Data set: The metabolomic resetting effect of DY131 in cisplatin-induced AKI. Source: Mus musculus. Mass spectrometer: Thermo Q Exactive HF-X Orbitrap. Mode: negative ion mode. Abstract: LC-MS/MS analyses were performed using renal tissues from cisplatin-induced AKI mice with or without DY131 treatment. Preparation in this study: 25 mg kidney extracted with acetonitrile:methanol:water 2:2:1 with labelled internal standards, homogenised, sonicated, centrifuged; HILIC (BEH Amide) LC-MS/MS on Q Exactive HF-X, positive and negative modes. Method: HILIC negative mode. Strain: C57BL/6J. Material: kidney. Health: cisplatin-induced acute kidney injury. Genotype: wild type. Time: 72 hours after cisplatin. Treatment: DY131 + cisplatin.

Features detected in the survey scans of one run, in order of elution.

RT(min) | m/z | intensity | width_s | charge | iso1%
2.43 | 143.107 | 1.0e5 | 17 | - | -
2.43 | 324.077 | 7.2e4 | 25 | - | -
2.44 | 226.012 | 1.7e5 | 35 | - | -
2.44 | 179.037 | 1.1e5 | 36 | - | -
2.44 | 97.040 | 8.5e4 | 18 | - | -
2.44 | 511.303 | 4.3e4 | 15 | - | -
2.44 | 91.029 | 3.4e4 | 11 | - | -
2.44 | 351.056 | 3.0e4 | 11 | - | -
2.46 | 258.116 | 3.6e4 | 7 | - | -
2.46 | 358.242 | 3.6e4 | 12 | - | -
2.46 | 158.910 | 3.2e4 | 8 | - | -
2.46 | 326.187 | 3.1e4 | 9 | - | -
2.47 | 156.990 | 1.3e5 | 51 | - | -
2.47 | 125.034 | 9.5e4 | 16 | - | -
2.47 | 126.030 | 7.4e4 | 28 | - | -
2.47 | 206.154 | 5.0e4 | 27 | - | -
2.47 | 174.011 | 4.1e4 | 15 | - | -
2.47 | 517.256 | 3.4e4 | 9 | - | -
2.49 | 182.012 | 1.2e5 | 7 | - | -
2.49 | 253.031 | 8.6e4 | 25 | - | -
2.49 | 248.079 | 5.7e4 | 20 | - | -
2.49 | 395.099 | 5.0e4 | 8 | - | -
2.49 | 468.859 | 5.0e4 | 11 | - | -
2.49 | 254.175 | 4.8e4 | 21 | - | -
2.50 | 131.993 | 1.3e5 | 29 | - | -
2.50 | 256.191 | 1.2e5 | 7 | - | -
2.50 | 254.015 | 1.2e5 | 16 | - | -
2.50 | 330.046 | 8.6e4 | 24 | - | -
2.50 | 276.036 | 6.5e4 | 15 | - | -
2.50 | 312.171 | 5.8e4 | 59 | - | -
2.50 | 162.040 | 5.4e4 | 20 | - | -
2.50 | 110.024 | 5.1e4 | 7 | - | -
2.50 | 224.059 | 3.6e4 | 7 | - | -
2.50 | 196.010 | 3.5e4 | 10 | - | -
2.50 | 284.267 | 2.6e4 | 6 | - | -
2.52 | 160.024 | 4.4e4 | 17 | - | -
2.53 | 88.003 | 2.2e5 | 31 | - | -
2.53 | 228.009 | 5.9e4 | 36 | - | -
2.55 | 226.996 | 1.3e5 | 19 | - | -
2.55 | 275.051 | 7.0e4 | 25 | - | -
